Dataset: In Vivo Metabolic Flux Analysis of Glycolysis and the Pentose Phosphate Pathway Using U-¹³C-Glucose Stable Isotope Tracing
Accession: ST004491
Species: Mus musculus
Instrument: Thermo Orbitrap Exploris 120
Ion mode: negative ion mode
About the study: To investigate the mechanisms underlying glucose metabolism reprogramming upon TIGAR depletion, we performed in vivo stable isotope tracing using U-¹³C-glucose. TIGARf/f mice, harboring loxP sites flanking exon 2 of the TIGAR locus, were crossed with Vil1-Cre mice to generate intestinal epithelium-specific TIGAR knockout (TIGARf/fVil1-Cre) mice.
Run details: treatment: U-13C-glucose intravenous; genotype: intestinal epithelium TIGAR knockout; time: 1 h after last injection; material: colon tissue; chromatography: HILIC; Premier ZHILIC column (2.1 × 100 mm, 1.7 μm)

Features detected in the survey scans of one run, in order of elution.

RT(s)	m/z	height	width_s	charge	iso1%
329	174.0408	9.2e5	1	-	-
329	128.0354	5.5e5	3	1	17
329	274.1045	4.3e5	2	1	23
329	117.9287	3.5e5	2	-	-
329	156.0303	2.4e5	2	1	18
330	251.0036	2.4e5	3	-	-
330	337.0556	3.4e5	2	1	30
330	243.0986	3.3e5	2	1	18
330	75.0088	7.7e5	4	-	-
330	328.9372	6.4e5	5	1	10
330	101.0244	5.7e5	2	1	15
330	184.9547	3.9e5	3	1	16
330	103.0401	2.3e5	3	-	-
330	229.0119	1.3e6	3	1	11
331	232.0220	2.4e5	3	-	-
331	101.0244	5.2e5	2	-	-
331	87.0087	3.3e5	2	-	-
332	175.0248	9.3e5	1	-	-
332	134.8947	9.2e5	5	-	-
332	272.8832	4.4e5	7	-	-
332	154.9474	3.2e5	6	-	-
332	429.0582	5.0e5	2	1	12
332	172.9579	2.1e5	7	-	-
332	259.1300	2.1e5	3	-	-
332	112.0517	6.9e5	5	-	-
332	160.0251	4.6e5	2	1	20
333	415.0624	3.6e5	2	1	19
333	117.9287	3.2e5	5	-	-
333	136.8917	3.0e5	8	-	-
333	667.1262	2.1e5	2	1	30
333	115.0037	7.3e5	1	-	-
333	753.1878	3.1e5	2	1	39
333	376.0900	2.2e5	3	2	24
333	432.9844	1.2e6	2	1	14
333	88.0404	3.3e5	4	-	-
333	246.9552	2.4e5	3	-	-
333	236.9528	2.4e5	7	-	-
333	176.8953	2.4e5	8	-	-
333	599.0760	2.3e5	2	1	32
333	89.0244	1.0e6	3	-	-
333	85.0295	9.4e5	2	1	9
333	141.0169	5.4e5	1	-	-
334	249.0477	9.9e5	3	-	-
334	246.0376	9.1e5	3	-	-
334	273.0381	5.4e5	3	-	-
334	87.0087	5.1e5	3	1	13
334	248.0444	3.1e5	2	-	-
334	509.0443	2.6e5	2	1	46
334	233.0779	2.4e5	2	-	-
334	490.0724	2.3e5	1	1	50
334	493.0825	2.3e5	2	1	16
334	244.0309	1.1e6	3	-	-
334	217.0030	7.6e5	21	-	-
334	195.9058	6.9e5	7	1	11
334	487.0624	6.8e5	2	1	27
334	245.0345	5.9e5	3	-	-
334	247.0410	4.2e5	2	-	-
334	325.0307	3.5e5	2	1	18
334	192.9114	2.5e5	7	-	-
334	229.0830	6.0e5	2	1	11
334	141.0170	4.6e5	3	-	-
335	75.0088	1.3e6	2	-	-
335	173.0091	4.5e5	4	-	-
335	342.9527	1.9e6	1	1	8
335	282.0290	1.6e6	2	-	-
335	89.0244	1.0e6	3	-	-
335	274.8723	7.7e5	1	-	-
335	306.9400	6.4e5	1	1	7
335	165.0405	6.4e5	3	-	-
335	103.0037	5.9e5	2	-	-
335	362.9864	4.1e5	2	-	-
335	172.9548	2.9e5	1	-	-
335	270.9317	2.8e5	2	-	-
335	328.0345	1.0e6	1	1	10
335	207.0146	7.4e5	2	1	8
335	328.9372	7.2e5	1	-	-
335	296.8201	4.6e5	1	-	-
335	705.0358	3.3e5	2	-	-
335	336.8876	3.0e5	2	-	-
335	423.0224	2.5e5	1	-	-
335	460.9633	2.5e5	1	-	-
335	352.8612	2.4e5	1	-	-
335	341.0044	8.5e5	2	1	13
335	538.0473	5.8e5	2	1	44
335	198.8932	5.8e5	2	-	-
335	179.8844	3.5e5	2	-	-
335	803.0134	3.3e5	2	1	15
335	254.9133	2.9e5	4	-	-
335	280.0133	2.8e5	1	-	-
335	450.8382	2.7e5	1	-	-
335	202.9689	2.7e5	5	-	-
335	434.8642	2.6e5	1	-	-
336	229.0119	1.8e6	1	-	-
336	314.9054	1.3e6	4	-	-
336	540.0538	4.3e5	2	1	13
336	152.9864	4.0e5	2	-	-
336	216.9284	1.3e6	4	-	-
336	462.9272	5.7e5	2	-	-
336	879.0076	5.5e5	2	1	27
336	232.9024	4.0e5	5	-	-
336	412.8823	3.4e5	4	-	-
336	398.8861	2.4e5	3	-	-
336	683.0538	1.5e6	2	1	21
336	334.8797	1.4e6	3	1	5
336	390.9002	1.1e6	3	-	-
336	547.1213	8.1e5	2	1	19
336	198.9179	7.8e5	4	-	-
336	330.8794	5.8e5	4	-	-
336	488.8772	5.0e5	2	-	-
336	436.8279	4.4e5	3	-	-
336	265.1479	3.8e5	6	-	-
336	732.7222	2.3e5	2	-	-
336	316.8690	1.6e6	3	-	-
336	236.9027	1.0e6	3	-	-
336	174.9469	5.2e5	5	-	-
336	298.8584	4.8e5	3	-	-
336	610.7996	4.1e5	3	-	-
336	428.8562	3.3e5	3	-	-
336	976.9840	3.1e5	2	1	24
336	634.7452	2.2e5	2	-	-
337	781.0306	6.9e5	3	1	22
337	260.9391	4.4e5	3	-	-
337	326.9888	3.5e5	3	1	16
337	80.9633	2.4e5	3	-	-
337	902.9528	2.1e5	3	-	-
337	448.9113	3.0e5	2	-	-
337	232.0220	2.9e5	3	-	-
337	117.0098	2.8e5	2	-	-
337	350.9344	2.2e5	2	-	-
337	513.8223	2.3e5	3	-	-
338	136.0242	4.8e5	1	-	-
338	509.9875	2.5e5	2	-	-
338	616.1499	1.8e6	2	1	52
338	615.1465	1.7e6	2	-	-
338	290.0882	1.6e6	2	-	-
338	391.0751	1.3e6	2	1	43
338	618.1566	7.2e5	2	-	-
338	322.0444	6.9e5	2	-	-
338	72.9931	6.0e5	1	-	-
338	291.0915	5.8e5	2	-	-
338	429.0315	5.3e5	3	-	-
338	371.0577	4.8e5	2	-	-
338	293.0983	4.7e5	2	-	-
338	292.0949	3.8e5	2	-	-
338	373.0645	3.6e5	2	1	38
338	431.0387	3.2e5	3	-	-
338	294.1017	2.7e5	2	-	-
338	853.0514	1.2e6	2	1	20
338	545.9810	1.1e6	2	1	12
338	370.0544	1.1e6	2	-	-
338	619.1601	7.5e5	2	1	41
338	394.0851	6.1e5	2	1	25
338	204.9990	3.4e5	2	-	-
338	372.0611	3.2e5	2	-	-
338	645.9214	2.9e5	2	-	-
338	118.0137	2.4e5	2	-	-
338	711.1167	2.3e5	3	1	51
339	116.0070	1.9e6	2	-	-
339	523.9991	9.0e5	2	-	-
339	643.9581	6.8e5	2	-	-
339	231.0275	4.8e5	2	-	-
339	561.9552	4.3e5	2	-	-
339	621.9757	3.1e5	2	-	-
339	430.0355	3.0e5	3	-	-
339	659.9324	2.3e5	2	-	-
339	178.8843	1.7e6	2	-	-
339	176.9265	1.0e6	1	-	-
339	90.0278	2.2e5	13	-	-
339	89.0244	1.4e6	3	-	-
339	117.0104	9.0e5	5	-	-
339	168.9812	8.5e5	2	-	-
339	136.0243	7.7e5	2	-	-
339	527.9049	2.6e5	1	-	-
339	427.9642	2.4e5	1	-	-
339	279.5665	2.4e5	3	-	-
339	296.8948	2.3e5	5	-	-
340	308.0054	1.1e6	4	1	7
340	637.0579	5.9e5	2	1	21
340	192.0178	5.1e5	1	-	-
340	405.9824	4.1e5	2	-	-
340	563.0321	3.3e5	2	1	39
340	118.0137	2.8e5	2	-	-
340	329.9875	2.6e5	1	-	-
340	659.0397	2.2e5	2	-	-
340	848.0939	2.2e5	1	-	-
340	323.0286	4.3e5	3	-	-
340	617.0182	3.7e5	2	-	-
340	828.0541	3.6e5	2	-	-
340	519.0412	1.7e6	3	1	8
340	202.0788	1.5e6	7	1	19
340	485.1018	4.3e5	3	1	27
340	72.0172	4.3e5	6	-	-
340	340.9370	3.0e5	2	-	-
341	192.0180	1.9e6	2	1	4
341	89.0244	1.6e6	15	-	-
341	730.0770	1.2e6	2	1	20
341	112.0517	1.2e6	6	-	-
341	136.0243	9.9e5	5	1	14
341	452.0477	8.4e5	2	1	9
341	941.1126	7.9e5	2	1	16
